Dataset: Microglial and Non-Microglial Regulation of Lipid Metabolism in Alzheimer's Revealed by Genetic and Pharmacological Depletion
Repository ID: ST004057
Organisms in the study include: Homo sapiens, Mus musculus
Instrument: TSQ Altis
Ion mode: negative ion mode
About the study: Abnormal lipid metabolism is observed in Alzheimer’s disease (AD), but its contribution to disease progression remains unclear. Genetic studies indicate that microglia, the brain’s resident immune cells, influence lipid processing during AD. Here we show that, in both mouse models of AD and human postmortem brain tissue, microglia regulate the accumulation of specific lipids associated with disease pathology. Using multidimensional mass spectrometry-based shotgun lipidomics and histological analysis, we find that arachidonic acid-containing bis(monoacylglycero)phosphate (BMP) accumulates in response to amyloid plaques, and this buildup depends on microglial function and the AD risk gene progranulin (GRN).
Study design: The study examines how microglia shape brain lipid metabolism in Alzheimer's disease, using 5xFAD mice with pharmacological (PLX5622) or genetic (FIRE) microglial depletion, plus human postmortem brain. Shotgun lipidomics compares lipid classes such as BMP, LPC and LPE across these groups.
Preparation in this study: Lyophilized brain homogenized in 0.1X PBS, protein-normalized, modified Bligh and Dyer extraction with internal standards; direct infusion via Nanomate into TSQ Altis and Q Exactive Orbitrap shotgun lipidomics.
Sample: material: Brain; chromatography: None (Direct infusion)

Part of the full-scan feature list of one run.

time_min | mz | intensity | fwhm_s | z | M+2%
0.03 | 903.5 | 1.9e4 | 3 | - | -
0.04 | 958.5 | 2.0e4 | 5 | - | -
0.05 | 932.4 | 2.3e4 | 3 | - | -
0.05 | 634.0 | 1.5e4 | 3 | - | -
0.07 | 653.5 | 3.8e4 | 3 | - | -
0.07 | 671.3 | 2.7e4 | 6 | - | -
0.08 | 739.6 | 2.5e4 | 5 | - | -
0.09 | 999.5 | 1.5e4 | 4 | - | -
0.11 | 637.9 | 2.4e4 | 7 | - | -
0.11 | 870.8 | 2.2e4 | 5 | - | -
0.11 | 827.5 | 1.9e4 | 8 | - | -
0.12 | 816.2 | 4.2e4 | 3 | - | -
0.12 | 789.7 | 4.0e4 | 6 | - | -
0.12 | 647.7 | 2.6e4 | 3 | - | -
0.12 | 669.2 | 2.2e4 | 6 | - | -
0.12 | 995.8 | 2.1e4 | 4 | - | -
0.12 | 948.9 | 2.0e4 | 5 | 1 | -
0.12 | 987.2 | 1.9e4 | 4 | - | -
0.13 | 714.1 | 4.3e4 | 3 | - | -
0.13 | 680.6 | 4.1e4 | 4 | - | -
0.13 | 824.0 | 2.4e4 | 3 | - | -
0.13 | 958.2 | 1.9e4 | 6 | - | -
0.13 | 997.5 | 1.3e4 | 7 | - | -
0.17 | 761.9 | 1.3e5 | 10 | - | -
0.17 | 879.9 | 9.9e4 | 10 | - | -
0.17 | 815.6 | 9.4e4 | 11 | - | -
0.17 | 756.4 | 9.2e4 | 4 | - | -
0.17 | 974.2 | 7.5e4 | 7 | - | -
0.17 | 945.5 | 6.9e4 | 5 | - | -
0.17 | 992.6 | 6.1e4 | 25 | - | -
0.17 | 940.5 | 5.9e4 | 4 | - | -
0.17 | 944.3 | 5.5e4 | 6 | - | -
0.17 | 642.3 | 5.5e4 | 10 | - | -
0.17 | 650.2 | 3.2e4 | 8 | - | -
0.19 | 763.4 | 1.3e5 | 3 | - | -
0.19 | 873.6 | 9.7e4 | 15 | - | -
0.19 | 974.6 | 9.1e4 | 17 | - | -
0.19 | 733.4 | 8.3e4 | 6 | - | -
0.19 | 627.2 | 8.0e4 | 15 | - | -
0.19 | 661.2 | 8.0e4 | 22 | - | -
0.19 | 877.1 | 8.0e4 | 5 | - | -
0.19 | 856.3 | 7.9e4 | 14 | - | -
0.19 | 871.1 | 7.2e4 | 3 | - | -
0.19 | 984.7 | 7.2e4 | 10 | 1 | -
0.19 | 871.9 | 7.2e4 | 6 | - | -
0.19 | 829.5 | 7.0e4 | 9 | - | -
0.19 | 924.9 | 7.0e4 | 25 | - | -
0.19 | 637.1 | 6.8e4 | 9 | - | -
0.19 | 633.8 | 6.8e4 | 9 | - | -
0.19 | 931.2 | 6.5e4 | 18 | - | -
0.19 | 991.3 | 6.1e4 | 8 | - | -
0.19 | 965.1 | 5.9e4 | 6 | - | -
0.19 | 976.3 | 5.9e4 | 12 | 1 | -
0.19 | 895.6 | 5.6e4 | 10 | - | -
0.19 | 929.5 | 5.1e4 | 9 | - | -
0.19 | 919.9 | 4.9e4 | 5 | - | -
0.19 | 656.8 | 4.7e4 | 4 | - | -
0.19 | 959.4 | 3.3e4 | 9 | - | -
0.20 | 698.8 | 1.0e5 | 10 | - | -
0.20 | 912.8 | 9.6e4 | 12 | 1 | -
0.20 | 620.9 | 9.2e4 | 6 | - | -
0.20 | 787.3 | 8.9e4 | 5 | - | -
0.20 | 936.4 | 8.7e4 | 10 | - | -
0.20 | 988.5 | 8.3e4 | 6 | - | -
0.20 | 697.1 | 8.1e4 | 4 | - | -
0.20 | 669.2 | 8.0e4 | 10 | - | -
0.20 | 650.5 | 7.8e4 | 25 | - | -
0.20 | 866.2 | 7.8e4 | 7 | 1 | -
0.20 | 657.6 | 7.5e4 | 9 | - | -
0.20 | 892.5 | 7.3e4 | 6 | - | -
0.20 | 944.7 | 7.1e4 | 8 | - | -
0.20 | 663.1 | 7.0e4 | 3 | - | -
0.20 | 666.0 | 7.0e4 | 22 | - | -
0.20 | 999.5 | 6.9e4 | 7 | - | -
0.20 | 897.5 | 6.9e4 | 7 | - | -
0.20 | 825.6 | 6.8e4 | 14 | - | -
0.20 | 916.1 | 6.7e4 | 17 | 1 | -
0.20 | 910.5 | 6.7e4 | 12 | - | -
0.20 | 963.1 | 6.6e4 | 7 | - | -
0.20 | 920.9 | 6.5e4 | 17 | - | -
0.20 | 970.7 | 6.4e4 | 12 | - | -
0.20 | 605.5 | 6.1e4 | 3 | - | -
0.20 | 622.0 | 6.1e4 | 12 | - | -
0.20 | 983.2 | 6.0e4 | 14 | - | -
0.20 | 995.6 | 5.9e4 | 5 | - | -
0.20 | 998.4 | 5.9e4 | 6 | - | -
0.20 | 604.7 | 5.8e4 | 2 | - | -
0.20 | 699.3 | 5.8e4 | 3 | - | -
0.20 | 634.9 | 5.5e4 | 7 | - | -
0.20 | 932.9 | 5.4e4 | 4 | - | -
0.20 | 608.1 | 5.2e4 | 10 | - | -
0.20 | 669.8 | 5.1e4 | 14 | - | -
0.20 | 942.8 | 4.5e4 | 6 | - | -
0.21 | 844.1 | 1.2e5 | 6 | - | -
0.21 | 861.9 | 1.1e5 | 5 | 1 | -
0.21 | 820.0 | 9.9e4 | 5 | - | -
0.21 | 850.9 | 9.6e4 | 5 | - | -
0.21 | 725.6 | 9.6e4 | 6 | - | -
0.21 | 821.0 | 9.5e4 | 19 | - | -
0.21 | 879.1 | 9.4e4 | 7 | - | -
0.21 | 718.5 | 8.7e4 | 10 | - | -
0.21 | 734.0 | 8.7e4 | 9 | - | -
0.21 | 735.3 | 8.6e4 | 26 | - | -
0.21 | 715.1 | 8.5e4 | 6 | - | -
0.21 | 900.5 | 8.2e4 | 15 | 1 | -
0.21 | 802.8 | 8.1e4 | 6 | 1 | -
0.21 | 918.5 | 7.9e4 | 11 | 1 | -
0.21 | 674.2 | 7.9e4 | 14 | - | -
0.21 | 957.4 | 7.8e4 | 7 | - | -
0.21 | 614.8 | 7.7e4 | 14 | - | -
0.21 | 604.1 | 7.6e4 | 4 | - | -
0.21 | 755.3 | 7.5e4 | 7 | - | -
0.21 | 664.9 | 7.5e4 | 22 | - | -
0.21 | 654.8 | 7.4e4 | 22 | - | -
0.21 | 952.4 | 7.4e4 | 10 | - | -
0.21 | 682.9 | 7.4e4 | 6 | - | -
0.21 | 785.3 | 7.3e4 | 18 | - | -
0.21 | 948.6 | 7.2e4 | 10 | - | -
0.21 | 672.9 | 7.2e4 | 8 | - | -
0.21 | 972.2 | 7.0e4 | 18 | - | -
0.21 | 633.1 | 6.8e4 | 10 | - | -
0.21 | 872.7 | 6.8e4 | 6 | - | -
0.21 | 946.3 | 6.7e4 | 28 | - | -
0.21 | 630.1 | 6.2e4 | 5 | - | -
0.21 | 643.3 | 5.9e4 | 6 | - | -
0.21 | 628.8 | 5.7e4 | 6 | - | -
0.21 | 994.9 | 5.3e4 | 5 | - | -
0.21 | 939.8 | 5.3e4 | 8 | - | -
0.21 | 997.5 | 4.4e4 | 5 | - | -
0.23 | 706.3 | 1.0e5 | 14 | - | -
0.23 | 681.2 | 9.8e4 | 6 | - | -
0.23 | 868.0 | 9.4e4 | 9 | - | -
0.23 | 959.7 | 9.2e4 | 11 | 1 | -
0.23 | 851.6 | 9.1e4 | 7 | - | -
0.23 | 690.7 | 8.6e4 | 6 | - | -
0.23 | 674.8 | 8.3e4 | 9 | - | -
0.23 | 666.9 | 7.8e4 | 22 | - | -
0.23 | 853.0 | 7.6e4 | 6 | - | -
0.23 | 707.1 | 7.6e4 | 22 | - | -
0.23 | 732.0 | 7.6e4 | 10 | - | -
0.23 | 934.5 | 7.5e4 | 6 | - | -
0.23 | 900.8 | 7.5e4 | 9 | - | -
0.23 | 704.7 | 7.2e4 | 15 | - | -
0.23 | 653.6 | 7.2e4 | 9 | - | -
0.23 | 609.8 | 7.2e4 | 14 | - | -
0.23 | 603.4 | 7.1e4 | 10 | - | -
0.23 | 932.4 | 6.7e4 | 8 | 1 | -
0.23 | 914.4 | 6.3e4 | 15 | - | -
0.23 | 618.6 | 6.3e4 | 7 | - | -
0.23 | 916.5 | 6.2e4 | 14 | - | -
0.23 | 785.7 | 6.2e4 | 7 | - | -
0.23 | 927.8 | 6.1e4 | 6 | - | -
0.23 | 843.3 | 6.1e4 | 8 | - | -
0.23 | 980.6 | 6.0e4 | 6 | - | -
0.23 | 672.1 | 5.8e4 | 4 | - | -
0.23 | 607.4 | 5.6e4 | 7 | - | -
0.23 | 620.2 | 4.7e4 | 7 | - | -
0.24 | 749.9 | 1.6e5 | 6 | - | -
0.24 | 720.8 | 1.2e5 | 6 | - | -
0.24 | 880.5 | 1.1e5 | 17 | - | -
0.24 | 804.4 | 1.0e5 | 20 | 1 | -
0.24 | 703.9 | 9.7e4 | 6 | - | -
0.24 | 632.2 | 9.4e4 | 6 | - | -
0.24 | 760.1 | 9.1e4 | 10 | - | -
0.24 | 657.3 | 8.9e4 | 26 | - | -
0.24 | 602.4 | 8.9e4 | 44 | - | -
0.24 | 636.4 | 8.8e4 | 9 | - | -
0.24 | 889.6 | 8.6e4 | 19 | - | -
0.24 | 605.1 | 8.4e4 | 6 | - | -
0.24 | 877.5 | 8.3e4 | 10 | - | -
0.24 | 665.6 | 8.3e4 | 8 | - | -
0.24 | 719.1 | 8.3e4 | 8 | - | -
0.24 | 699.8 | 8.2e4 | 6 | - | -
0.24 | 966.5 | 7.9e4 | 21 | 1 | -
0.24 | 691.2 | 7.8e4 | 14 | - | -
0.24 | 696.5 | 7.8e4 | 17 | - | -
0.24 | 705.8 | 7.7e4 | 10 | - | -
0.24 | 624.0 | 7.6e4 | 9 | - | -
0.24 | 609.4 | 7.5e4 | 10 | - | -
0.24 | 903.5 | 7.5e4 | 7 | - | -
0.24 | 943.9 | 6.8e4 | 5 | - | -
0.24 | 908.4 | 6.8e4 | 7 | - | -
0.24 | 925.7 | 6.8e4 | 8 | 1 | -
0.24 | 641.5 | 6.8e4 | 6 | - | -
0.24 | 655.7 | 6.7e4 | 8 | - | -
0.24 | 945.7 | 6.5e4 | 16 | - | -
0.24 | 990.2 | 6.3e4 | 10 | - | -
0.24 | 646.3 | 6.3e4 | 6 | - | -
0.24 | 970.3 | 6.2e4 | 25 | 1 | -
0.24 | 904.0 | 6.0e4 | 7 | - | -
0.24 | 978.4 | 5.9e4 | 26 | - | -
0.24 | 606.0 | 5.9e4 | 14 | - | -
0.24 | 662.8 | 5.8e4 | 15 | - | -
0.24 | 613.1 | 5.7e4 | 6 | - | -
0.24 | 615.9 | 5.0e4 | 9 | - | -
0.24 | 969.1 | 4.7e4 | 5 | - | -
0.24 | 615.2 | 4.5e4 | 9 | - | -
0.25 | 898.2 | 8.6e4 | 19 | - | -
0.25 | 928.6 | 8.1e4 | 8 | - | -
0.25 | 639.8 | 7.5e4 | 9 | - | -
0.25 | 902.5 | 7.4e4 | 12 | - | -
0.25 | 907.6 | 7.3e4 | 14 | - | -
0.25 | 676.4 | 7.2e4 | 17 | - | -
0.25 | 629.1 | 7.2e4 | 12 | - | -
0.25 | 981.3 | 6.5e4 | 4 | - | -
0.25 | 614.0 | 6.5e4 | 6 | - | -
0.25 | 985.5 | 6.5e4 | 8 | 1 | -
0.25 | 670.1 | 6.4e4 | 8 | - | -
0.25 | 962.0 | 6.2e4 | 14 | - | -
0.25 | 616.9 | 6.2e4 | 6 | - | -
0.25 | 668.3 | 5.6e4 | 10 | - | -
0.25 | 610.3 | 5.4e4 | 10 | - | -
0.25 | 963.6 | 5.1e4 | 14 | - | -
0.25 | 947.7 | 4.5e4 | 10 | - | -
0.27 | 716.9 | 1.2e5 | 4 | - | -
0.27 | 680.4 | 1.1e5 | 17 | - | -
0.27 | 842.0 | 1.0e5 | 5 | - | -
0.27 | 658.5 | 1.0e5 | 14 | - | -
0.27 | 803.4 | 9.8e4 | 17 | - | -
0.27 | 800.7 | 9.5e4 | 10 | 1 | -
0.27 | 601.1 | 9.5e4 | 7 | - | -
0.27 | 826.3 | 9.4e4 | 21 | - | -
0.27 | 732.5 | 8.8e4 | 11 | - | -
0.27 | 612.7 | 7.7e4 | 19 | - | -
0.27 | 854.7 | 7.6e4 | 12 | - | -
0.27 | 664.5 | 7.5e4 | 6 | - | -
0.27 | 623.1 | 6.9e4 | 10 | - | -
0.27 | 819.1 | 6.6e4 | 9 | - | -
0.27 | 617.6 | 6.6e4 | 6 | - | -
0.27 | 894.1 | 6.5e4 | 14 | - | -
0.27 | 651.7 | 6.3e4 | 18 | - | -
0.27 | 671.5 | 6.2e4 | 6 | - | -
0.27 | 993.5 | 5.9e4 | 19 | 1 | -
0.27 | 964.0 | 5.5e4 | 22 | - | -
0.27 | 996.0 | 5.2e4 | 3 | - | -
0.27 | 951.0 | 4.6e4 | 13 | - | -
0.28 | 722.3 | 1.7e5 | 10 | - | -
0.28 | 808.5 | 1.3e5 | 16 | - | -
0.28 | 765.7 | 1.2e5 | 7 | - | -
0.28 | 702.6 | 1.1e5 | 10 | - | -
0.28 | 752.7 | 1.1e5 | 7 | - | -
0.28 | 692.9 | 9.8e4 | 6 | - | -
0.28 | 850.5 | 9.6e4 | 14 | - | -
0.28 | 861.2 | 8.5e4 | 6 | - | -
0.28 | 934.9 | 8.3e4 | 13 | - | -
0.28 | 799.4 | 7.4e4 | 20 | - | -
0.28 | 825.0 | 7.2e4 | 5 | - | -
0.28 | 675.5 | 6.8e4 | 8 | - | -
0.28 | 960.4 | 6.7e4 | 20 | - | -
0.28 | 641.9 | 6.7e4 | 30 | - | -
0.28 | 604.2 | 4.9e4 | 6 | - | -
0.29 | 856.8 | 1.0e5 | 6 | - | -
0.29 | 739.0 | 9.4e4 | 9 | - | -
0.29 | 828.8 | 9.2e4 | 10 | - | -
0.29 | 928.4 | 8.8e4 | 18 | - | -
0.29 | 909.6 | 6.8e4 | 9 | - | -
0.29 | 938.3 | 6.8e4 | 15 | - | -
0.29 | 923.2 | 6.6e4 | 19 | - | -
0.29 | 908.8 | 5.8e4 | 13 | - | -
0.29 | 935.4 | 5.2e4 | 22 | - | -
0.29 | 911.4 | 5.0e4 | 14 | - | -
0.31 | 738.3 | 1.3e5 | 22 | - | -
0.31 | 888.6 | 1.3e5 | 15 | - | -
0.31 | 849.8 | 1.1e5 | 6 | - | -
0.31 | 712.0 | 1.1e5 | 12 | 1 | -
0.31 | 714.6 | 1.1e5 | 18 | - | -
0.31 | 804.8 | 9.6e4 | 12 | - | -
0.31 | 671.0 | 9.2e4 | 13 | - | -
0.31 | 870.4 | 9.0e4 | 22 | - | -
0.31 | 673.4 | 8.1e4 | 10 | - | -
0.31 | 872.2 | 7.6e4 | 8 | - | -
0.31 | 896.5 | 7.5e4 | 13 | - | -
0.31 | 654.1 | 6.7e4 | 17 | - | -
0.31 | 987.0 | 6.5e4 | 11 | - | -
0.31 | 990.8 | 6.4e4 | 13 | - | -
0.31 | 638.1 | 6.3e4 | 10 | - | -
0.31 | 731.0 | 6.1e4 | 11 | - | -
0.31 | 606.4 | 6.0e4 | 9 | - | -
0.31 | 937.9 | 6.0e4 | 9 | - | -
0.31 | 913.5 | 5.9e4 | 6 | - | -
0.31 | 906.5 | 5.8e4 | 11 | - | -
0.31 | 941.5 | 5.1e4 | 13 | - | -
0.31 | 949.4 | 5.1e4 | 15 | - | -
0.32 | 682.4 | 9.5e4 | 15 | - | -
0.32 | 814.2 | 8.5e4 | 14 | - | -
0.32 | 702.1 | 8.4e4 | 16 | - | -
0.32 | 635.4 | 7.7e4 | 8 | - | -
0.32 | 703.4 | 7.5e4 | 26 | - | -
0.32 | 607.8 | 6.6e4 | 11 | - | -
0.32 | 944.3 | 6.2e4 | 10 | - | -
0.32 | 620.7 | 6.1e4 | 4 | - | -
0.32 | 936.8 | 4.9e4 | 14 | - | -
0.32 | 936.0 | 4.3e4 | 8 | - | -
0.33 | 745.5 | 1.0e5 | 13 | - | -
0.33 | 868.5 | 1.0e5 | 17 | - | -
0.33 | 831.4 | 8.7e4 | 11 | - | -
0.33 | 876.7 | 8.3e4 | 9 | 1 | -
0.33 | 895.1 | 7.1e4 | 20 | - | -
0.33 | 964.9 | 6.6e4 | 4 | - | -
0.33 | 610.9 | 6.5e4 | 34 | - | -
0.33 | 662.1 | 6.5e4 | 12 | - | -
0.33 | 638.5 | 6.4e4 | 15 | - | -
0.33 | 927.4 | 6.3e4 | 9 | - | -
0.33 | 968.4 | 6.1e4 | 34 | - | -
0.33 | 933.3 | 5.8e4 | 8 | - | -
0.33 | 989.6 | 5.7e4 | 16 | - | -
0.33 | 616.5 | 5.4e4 | 7 | - | -
0.33 | 999.5 | 4.7e4 | 5 | - | -
0.35 | 701.5 | 1.3e5 | 40 | - | -
0.35 | 772.8 | 1.3e5 | 4 | - | -
0.35 | 716.3 | 1.1e5 | 14 | - | -
0.35 | 854.3 | 9.7e4 | 25 | - | -
0.35 | 698.2 | 7.4e4 | 16 | - | -
0.35 | 865.0 | 7.2e4 | 6 | - | -
0.35 | 656.3 | 6.9e4 | 11 | - | -
0.35 | 629.6 | 6.7e4 | 13 | - | -
0.35 | 915.0 | 6.4e4 | 4 | - | -
0.35 | 951.9 | 6.3e4 | 11 | 1 | -
0.35 | 611.6 | 6.2e4 | 20 | - | -
0.35 | 979.0 | 6.0e4 | 19 | - | -
0.35 | 615.6 | 5.7e4 | 6 | - | -
0.35 | 982.7 | 5.4e4 | 26 | - | -
0.36 | 765.4 | 1.1e5 | 15 | - | -
0.36 | 732.8 | 9.8e4 | 19 | - | -
0.36 | 826.8 | 9.1e4 | 38 | - | -
0.36 | 853.3 | 8.8e4 | 17 | - | -
0.36 | 781.2 | 8.6e4 | 17 | - | -
0.36 | 651.1 | 8.3e4 | 14 | - | -
0.36 | 648.4 | 7.4e4 | 8 | - | -
0.36 | 911.6 | 7.3e4 | 10 | - | -
0.36 | 909.2 | 7.2e4 | 7 | - | -
0.36 | 622.7 | 7.1e4 | 22 | - | -
0.36 | 924.4 | 7.1e4 | 17 | - | -
0.36 | 667.4 | 6.6e4 | 10 | - | -
0.36 | 947.0 | 6.3e4 | 7 | - | -
0.36 | 958.3 | 5.4e4 | 27 | - | -
0.36 | 996.2 | 4.8e4 | 6 | - | -
0.37 | 741.1 | 9.3e4 | 14 | - | -
0.37 | 745.0 | 8.9e4 | 4 | - | -
0.37 | 887.7 | 8.5e4 | 6 | - | -
0.37 | 964.5 | 8.2e4 | 15 | - | -
0.37 | 648.9 | 8.1e4 | 25 | - | -
0.37 | 758.2 | 7.8e4 | 7 | - | -
0.37 | 965.9 | 7.8e4 | 8 | - | -
0.37 | 640.5 | 7.1e4 | 14 | - | -
0.37 | 632.2 | 6.9e4 | 14 | - | -
0.37 | 652.9 | 6.7e4 | 13 | - | -
0.37 | 619.8 | 6.7e4 | 22 | - | -
0.37 | 971.9 | 6.3e4 | 9 | 1 | -
0.37 | 860.1 | 5.9e4 | 17 | - | -
0.37 | 941.1 | 5.8e4 | 24 | - | -
0.37 | 895.6 | 5.7e4 | 18 | - | -
0.37 | 621.1 | 5.4e4 | 4 | - | -
0.39 | 720.5 | 1.2e5 | 18 | - | -
0.39 | 761.6 | 1.0e5 | 26 | - | -
0.39 | 975.7 | 9.2e4 | 8 | 1 | -
0.39 | 647.0 | 8.7e4 | 38 | - | -
0.39 | 713.8 | 8.6e4 | 14 | - | -
0.39 | 613.1 | 7.5e4 | 6 | - | -
0.39 | 851.1 | 7.4e4 | 8 | 1 | -
0.39 | 663.9 | 7.3e4 | 22 | - | -
0.39 | 604.6 | 7.2e4 | 9 | - | -
0.39 | 869.0 | 6.8e4 | 6 | - | -
0.39 | 660.5 | 6.6e4 | 16 | - | -
0.39 | 917.4 | 6.5e4 | 7 | - | -
0.39 | 953.8 | 6.3e4 | 11 | - | -
0.39 | 696.0 | 6.2e4 | 13 | - | -
0.39 | 927.8 | 6.1e4 | 6 | - | -
0.39 | 628.1 | 5.3e4 | 10 | - | -
0.39 | 995.8 | 5.3e4 | 8 | - | -
0.39 | 963.2 | 4.8e4 | 23 | - | -
0.39 | 989.9 | 3.7e4 | 7 | - | -
0.40 | 723.4 | 1.2e5 | 17 | - | -
0.40 | 658.2 | 1.1e5 | 24 | - | -
0.40 | 806.2 | 1.0e5 | 5 | - | -
0.40 | 713.3 | 8.7e4 | 7 | - | -
0.40 | 672.2 | 8.6e4 | 6 | - | -
0.40 | 717.1 | 8.6e4 | 10 | - | -
0.40 | 681.7 | 8.4e4 | 26 | - | -
0.40 | 694.7 | 8.2e4 | 10 | - | -
0.40 | 871.8 | 7.7e4 | 2 | - | -
0.40 | 898.5 | 7.5e4 | 14 | - | -
0.40 | 618.7 | 7.0e4 | 4 | - | -
0.40 | 879.6 | 6.2e4 | 22 | - | -
0.40 | 662.4 | 6.0e4 | 12 | - | -
0.40 | 610.5 | 5.8e4 | 14 | - | -
0.41 | 756.6 | 1.0e5 | 14 | - | -
0.41 | 850.2 | 8.5e4 | 9 | - | -
0.41 | 692.9 | 8.3e4 | 5 | - | -
0.41 | 675.5 | 7.4e4 | 3 | - | -
0.41 | 670.9 | 7.3e4 | 4 | - | -
0.41 | 699.5 | 7.3e4 | 18 | - | -
0.41 | 950.4 | 7.2e4 | 34 | - | -
0.41 | 969.5 | 7.2e4 | 25 | - | -
0.41 | 947.2 | 6.5e4 | 15 | 1 | -
0.41 | 912.4 | 6.1e4 | 18 | - | -
0.41 | 910.1 | 6.0e4 | 7 | - | -
0.41 | 939.9 | 5.7e4 | 6 | - | -
0.41 | 988.4 | 5.6e4 | 7 | - | -
0.41 | 896.2 | 5.0e4 | 9 | - | -
